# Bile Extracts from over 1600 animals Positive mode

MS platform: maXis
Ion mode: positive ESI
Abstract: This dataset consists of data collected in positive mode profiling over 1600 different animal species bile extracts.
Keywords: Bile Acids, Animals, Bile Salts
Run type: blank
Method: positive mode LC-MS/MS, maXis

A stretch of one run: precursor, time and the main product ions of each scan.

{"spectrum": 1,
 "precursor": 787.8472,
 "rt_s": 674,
 "mz": [430.9232,379.9120,362.9230,311.9281,310.9122,270.9808,243.9343,226.9517,226.8784,216.9205,200.9484,185.0753,184.0742,175.0405,158.9621,135.0053],
 "i": [6,5,10,10,6,9,9,51,5,6,15,14,100,8,18,5]}

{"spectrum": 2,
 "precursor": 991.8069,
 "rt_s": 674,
 "mz": [850.1796,788.4778,583.8802,498.9074,498.8409,474.9238,472.9188,447.8894,447.8466,443.9456,430.9183,380.9442,379.9301,364.0008,363.9330,362.9347,327.2224,315.0168,312.0119,310.9250,296.9832,270.9655,243.9359,226.9516,216.9272,200.9607,158.9667,135.0051],
 "i": [6,7,10,6,7,9,9,13,6,7,17,12,9,6,8,16,6,8,6,8,7,13,18,100,6,10,15,10]}

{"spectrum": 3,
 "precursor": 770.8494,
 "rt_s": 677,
 "mz": [430.9067,362.9215,294.9352,226.9516,158.9616],
 "i": [9,16,9,100,17]}

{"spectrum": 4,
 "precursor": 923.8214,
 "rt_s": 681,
 "mz": [852.7175,797.9231,540.8943,515.8829,512.8594,498.8890,447.8947,447.8514,430.9127,430.8722,379.9146,362.9232,324.8948,314.9828,312.0445,311.9712,311.0112,294.9413,270.9898,270.9633,244.9759,243.9387,226.9517,200.9507,176.0564,174.9572,158.9671,134.9954],
 "i": [6,6,5,5,5,8,8,5,10,6,10,31,9,9,8,5,7,7,12,9,9,13,100,7,5,6,29,8]}

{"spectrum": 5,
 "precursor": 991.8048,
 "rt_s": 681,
 "mz": [802.9734,752.5051,582.8824,540.9072,515.8975,474.9628,447.9086,430.9112,408.3133,404.9249,379.9215,362.9308,329.2399,313.0173,311.9999,311.0177,310.9086,294.9332,270.9754,243.9274,227.9468,226.9520,158.9655,124.0726],
 "i": [6,5,6,6,17,6,16,36,6,7,6,17,7,8,7,9,7,9,9,6,6,100,26,8]}

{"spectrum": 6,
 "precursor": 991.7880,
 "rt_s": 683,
 "mz": [651.8767,634.8701,592.9197,583.8500,515.8885,498.9005,474.9417,472.9102,469.0462,447.9094,447.8600,430.9109,379.9286,362.9235,336.9341,315.0090,312.0294,298.0361,294.9384,243.9315,228.9542,226.9541,202.0291,200.9560,158.9673,156.9919,135.0052,107.9708],
 "i": [6,10,6,9,6,11,8,7,5,11,7,22,13,29,10,6,6,6,11,7,5,100,5,13,12,5,5,6]}

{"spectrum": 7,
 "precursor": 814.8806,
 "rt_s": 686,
 "mz": [811.6086,752.5343,631.4697,628.5297,474.9343,406.9498,404.9197,362.9254,338.2492,336.9203,336.8821,330.9252,312.0098,294.9305,272.9813,270.9758,270.0024,226.9529,210.0539,200.9537,184.0781,159.9737,158.9677,158.9454,146.9825,135.0049,134.9850],
 "i": [10,17,5,10,6,6,12,8,5,16,6,5,5,7,5,100,8,63,5,28,12,5,12,11,9,42,6]}

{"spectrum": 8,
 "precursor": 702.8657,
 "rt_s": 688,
 "mz": [362.9218,294.9389,226.9504,158.9642],
 "i": [10,8,100,30]}

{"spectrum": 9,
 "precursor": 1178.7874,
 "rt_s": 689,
 "mz": [838.8417,771.9351,770.8508,770.8091,703.8865,702.8628,702.7802,635.8964,634.8618,569.8863,566.8860,500.9047,499.9041,498.8889,498.8198,431.9152,430.9060,430.8316,379.9201,363.9249,362.9271,336.9142,311.0112,270.9761,256.9466,226.9504,226.8978,158.9617],
 "i": [8,6,12,13,7,28,7,6,24,7,57,6,7,36,11,9,81,8,6,11,60,7,6,8,6,100,7,12]}

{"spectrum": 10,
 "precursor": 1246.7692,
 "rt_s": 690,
 "mz": [1042.7184,974.8030,907.8199,906.8251,906.7544,838.8474,811.5958,770.8427,702.8630,634.8781,566.8779,566.8165,498.9112,498.8788,447.9003,430.9063,430.7758,420.8887,363.9035,362.9264,299.0039,294.9336,270.9779,226.9525,226.9127,201.9708,158.9634,134.9997],
 "i": [6,6,8,12,7,17,5,25,23,37,34,6,11,11,6,57,5,7,5,21,5,15,9,100,6,5,8,10]}

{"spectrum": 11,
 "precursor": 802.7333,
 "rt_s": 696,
 "mz": [802.7346,560.4982,463.2036,430.8987,392.8954,362.9200,326.9416,325.8922,294.9318,270.9781,243.9497,226.9502,158.9605],
 "i": [28,4,5,12,5,17,5,5,10,5,5,100,25]}

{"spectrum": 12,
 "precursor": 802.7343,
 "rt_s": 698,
 "mz": [802.7267,430.9089,392.8818,362.9279,329.0377,314.0347,256.9472,227.9594,226.9490,226.8909,158.9617],
 "i": [29,8,5,11,5,5,6,6,100,4,19]}

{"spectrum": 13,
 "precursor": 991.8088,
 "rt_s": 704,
 "mz": [650.9881,596.8793,566.8912,540.9345,516.9159,500.9583,498.8889,447.8907,446.9672,430.9138,379.9024,362.9296,336.9155,312.0329,311.9308,311.0069,308.0074,294.9454,294.9123,270.9792,243.9484,226.9515,175.0166,158.9722,134.9993],
 "i": [5,7,12,6,6,6,9,14,5,31,11,14,11,6,6,7,5,11,6,15,7,100,7,10,7]}

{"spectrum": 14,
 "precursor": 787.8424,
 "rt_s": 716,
 "mz": [447.9031,430.9236,362.9383,312.0226,311.0112,244.9707,243.9409,226.9510,200.9545,184.0733,176.0582,158.9636,135.0002],
 "i": [7,7,4,5,7,6,8,58,5,100,4,12,7]}

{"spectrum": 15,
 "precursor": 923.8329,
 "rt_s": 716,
 "mz": [770.8224,702.8699,634.8745,624.8270,583.7928,516.9278,515.8664,498.9109,454.1435,448.9471,447.8763,430.9166,380.9566,379.9175,362.9200,336.9264,312.0359,294.9178,270.9798,270.9418,244.9689,243.9409,227.9579,226.9527,200.9551,158.9654,135.0094,134.9912],
 "i": [7,5,5,5,4,5,5,5,5,8,5,17,7,11,20,6,5,6,11,5,6,17,6,100,7,19,6,5]}

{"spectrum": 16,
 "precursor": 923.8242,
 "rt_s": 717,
 "mz": [856.9795,706.9048,586.9684,566.9000,515.8791,447.9070,437.1927,430.9214,379.9098,362.9226,362.8757,314.9961,312.9776,312.0402,311.9373,294.9384,285.0088,270.9780,270.9409,243.9431,226.9494,226.9126,216.9179,215.9607,200.9473,158.9613,135.0013],
 "i": [5,4,4,4,7,11,4,16,4,17,8,6,5,9,6,10,5,10,4,19,100,9,4,4,5,23,8]}

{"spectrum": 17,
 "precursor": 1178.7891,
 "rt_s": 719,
 "mz": [974.8127,906.8046,838.8348,770.8683,770.8203,770.7672,703.8626,702.8560,678.8900,634.8797,634.8385,566.8761,566.7297,498.9061,498.8324,498.7861,498.3293,463.1656,431.9313,430.9134,404.9020,363.9261,362.9247,298.0250,294.9352,270.9735,226.9492,158.9616],
 "i": [6,7,16,15,9,7,5,28,7,22,13,33,6,48,7,7,5,8,7,99,6,5,65,8,21,14,100,14]}

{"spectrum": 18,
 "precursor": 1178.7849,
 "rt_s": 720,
 "mz": [965.0167,906.8232,838.8530,838.7894,838.7475,771.8502,770.8528,704.8948,702.8637,702.8177,669.1862,636.8813,634.8735,567.9080,566.8889,499.8866,499.8308,498.8974,431.9175,430.9149,363.9330,362.9266,294.9409,270.9765,226.9500,226.9046,176.0639,158.9642],
 "i": [6,6,11,6,6,5,21,5,18,11,5,6,17,6,29,7,7,37,12,100,6,44,8,11,80,5,6,9]}

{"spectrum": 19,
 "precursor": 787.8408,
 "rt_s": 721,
 "mz": [380.8781,379.9153,362.9199,336.9095,312.0346,311.9348,311.0051,294.9395,244.9620,243.9390,226.9530,200.9515,185.0658,184.0721,158.9670,135.0071,107.9722],
 "i": [5,8,16,5,7,6,6,4,6,20,81,9,4,100,28,6,5]}

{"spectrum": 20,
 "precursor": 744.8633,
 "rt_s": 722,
 "mz": [475.9380,474.9120,472.8983,406.9366,404.9164,404.8800,362.9207,337.9263,336.9264,310.9680,271.9846,270.9789,270.8332,268.9595,268.9296,226.9498,201.9577,200.9544,158.9653,135.0014,132.9831],
 "i": [4,5,5,5,5,9,8,6,19,5,8,51,4,7,4,51,6,100,15,28,6]}

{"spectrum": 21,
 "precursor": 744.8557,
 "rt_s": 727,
 "mz": [650.8793,603.5411,540.8735,472.9036,469.0131,437.1241,406.9705,406.9427,405.8281,404.9187,367.1107,362.9208,337.9276,336.9265,301.9032,270.9735,269.9907,268.9378,243.9460,226.9506,226.9095,216.9272,201.9566,200.9520,184.0698,158.9652,140.0629,135.0013],
 "i": [5,7,8,17,5,6,6,5,7,41,6,5,6,65,6,25,5,7,10,45,6,6,6,100,26,21,6,13]}

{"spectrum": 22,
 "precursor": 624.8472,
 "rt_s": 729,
 "mz": [623.0372,622.9809,622.0276,621.8882,558.0149,540.0001,479.9770,477.9823,475.9933,457.9743,455.9751,413.9681,393.9717,352.8964,351.9612,331.9585,290.9227,243.9278,226.9543,218.9130,217.9430,216.9241,200.9516,158.9656],
 "i": [27,8,100,5,7,22,5,17,7,5,5,5,8,5,7,4,5,4,16,5,5,31,30,23]}

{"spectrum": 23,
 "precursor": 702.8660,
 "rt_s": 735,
 "mz": [430.9106,362.9274,226.9514,158.9638],
 "i": [5,11,100,20]}

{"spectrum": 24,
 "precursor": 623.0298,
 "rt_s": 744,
 "mz": [623.0331,559.0200,558.0167,557.9601,542.0140,541.0196,540.0052,477.9872,475.9953,457.9904,457.9431,455.9844,415.9581,414.9911,413.9778,395.9553,393.9731,373.9603,353.9605,351.9645,349.9601,331.9541,329.9500,291.9415,290.9260,289.9370,269.9356,168.0054],
 "i": [100,10,35,7,6,15,98,54,35,9,6,17,13,8,27,6,29,8,6,10,9,14,9,8,6,10,6,7]}

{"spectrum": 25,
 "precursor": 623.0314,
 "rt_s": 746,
 "mz": [623.0292,558.0203,541.0106,540.9760,540.0078,478.9664,477.9915,475.9930,475.9279,457.9868,455.9934,415.9738,413.9826,393.9713,391.9766,373.9698,353.9494,352.9441,351.9600,331.9520,329.9555,311.9485,292.9314,291.9365,290.9335,289.9488,269.9265,168.0023],
 "i": [95,36,17,6,100,5,52,34,5,10,23,15,20,25,7,6,7,8,14,20,6,4,7,8,5,8,7,5]}

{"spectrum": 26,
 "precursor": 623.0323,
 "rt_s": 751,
 "mz": [623.0342,559.0256,558.0189,540.9952,540.0070,477.9876,475.9958,457.9790,455.9901,416.9633,415.9733,413.9781,395.9641,393.9694,391.9778,373.9681,353.9524,351.9574,333.9510,331.9556,329.9556,292.9274,290.9245,289.9448,287.9473,269.9367,125.9934],
 "i": [91,5,36,10,100,41,18,6,23,5,13,12,6,26,4,6,7,12,5,15,6,5,4,9,4,5,4]}

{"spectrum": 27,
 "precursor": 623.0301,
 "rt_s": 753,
 "mz": [623.0333,559.0242,558.0204,541.0095,540.0051,539.8984,478.9953,477.9879,475.9948,457.9795,455.9867,415.9716,414.9671,413.9754,395.9649,393.9685,373.9554,353.9519,351.9593,349.9650,333.9479,331.9528,309.9572,289.9451,287.9498,269.9467,204.9754,125.9905],
 "i": [84,8,35,17,100,5,6,43,24,7,25,14,4,14,6,22,4,7,9,5,7,11,4,10,7,4,4,6]}

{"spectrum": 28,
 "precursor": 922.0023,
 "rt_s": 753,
 "mz": [805.5197,766.0046,718.2684,452.8497,301.1349],
 "i": [100,97,96,90,88]}

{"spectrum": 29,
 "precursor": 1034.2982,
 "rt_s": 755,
 "mz": [643.9864,622.0334,416.2694,415.2684,414.2652,413.4124,413.2672,301.1372,239.1079,158.9948],
 "i": [7,13,5,10,25,5,100,8,4,5]}

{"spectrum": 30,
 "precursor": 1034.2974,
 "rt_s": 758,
 "mz": [644.0085,622.0317,454.2814,415.2524,414.2652,414.2068,413.2643,413.1730,301.1496,301.1280],
 "i": [4,4,5,5,34,6,100,5,13,6]}

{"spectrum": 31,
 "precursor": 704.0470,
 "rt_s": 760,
 "mz": [677.5739,644.9984,644.0137,643.9442,623.3303,452.9157,415.8102,321.1383],
 "i": [5,13,100,18,6,5,6,6]}

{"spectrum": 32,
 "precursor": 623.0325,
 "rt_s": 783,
 "mz": [623.0329,559.0229,558.0160,541.0090,540.0069,478.9823,477.9875,475.9952,457.9842,455.9853,415.9738,413.9791,395.9703,393.9721,353.9578,352.9469,351.9607,331.9519,329.9565,290.9317,289.9436,287.9469,269.9353,247.9352,125.9922],
 "i": [98,4,34,12,100,5,38,26,7,19,14,17,4,22,5,4,7,11,5,4,5,4,4,5,5]}

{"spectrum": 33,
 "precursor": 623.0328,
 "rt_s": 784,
 "mz": [623.0327,559.0206,558.0188,541.0114,540.0070,478.9836,477.9889,475.9944,457.9804,455.9853,415.9733,413.9785,395.9651,393.9682,353.9560,351.9597,349.9651,333.9517,331.9498,329.9523,311.9466,309.9488,289.9449,287.9460,269.9351,125.9906],
 "i": [86,4,35,11,100,6,35,25,6,16,15,12,4,23,5,8,5,4,11,4,4,4,6,5,5,4]}

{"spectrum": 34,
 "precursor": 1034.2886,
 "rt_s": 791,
 "mz": [767.2143,621.9586,415.2759,414.2722,414.1949,413.2629,359.0277,302.1591,301.1407,256.9489],
 "i": [5,6,8,27,9,100,6,5,11,6]}

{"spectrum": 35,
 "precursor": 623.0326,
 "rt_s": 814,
 "mz": [623.0312,559.0172,558.0156,541.0106,540.0053,478.9923,477.9896,475.9946,457.9861,455.9853,415.9719,413.9771,395.9598,393.9691,353.9515,351.9612,333.9488,331.9523,329.9591,290.9263,289.9431,287.9522,204.9725],
 "i": [97,5,31,12,100,5,37,21,7,20,15,15,5,26,6,8,5,12,5,5,7,5,5]}

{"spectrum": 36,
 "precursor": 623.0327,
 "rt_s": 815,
 "mz": [623.0320,558.0147,541.0056,540.0050,478.9831,477.9897,475.9940,457.9835,455.9839,416.9600,415.9718,413.9752,393.9693,373.9675,353.9553,351.9598,333.9500,331.9518,329.9583,311.9463,291.9372,289.9424,287.9452],
 "i": [90,33,10,100,6,41,22,7,21,4,13,20,22,4,7,8,4,10,4,4,5,7,5]}

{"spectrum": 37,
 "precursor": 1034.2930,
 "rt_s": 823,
 "mz": [414.2711,414.2435,413.2662,301.1424,185.0398],
 "i": [29,16,100,16,5]}
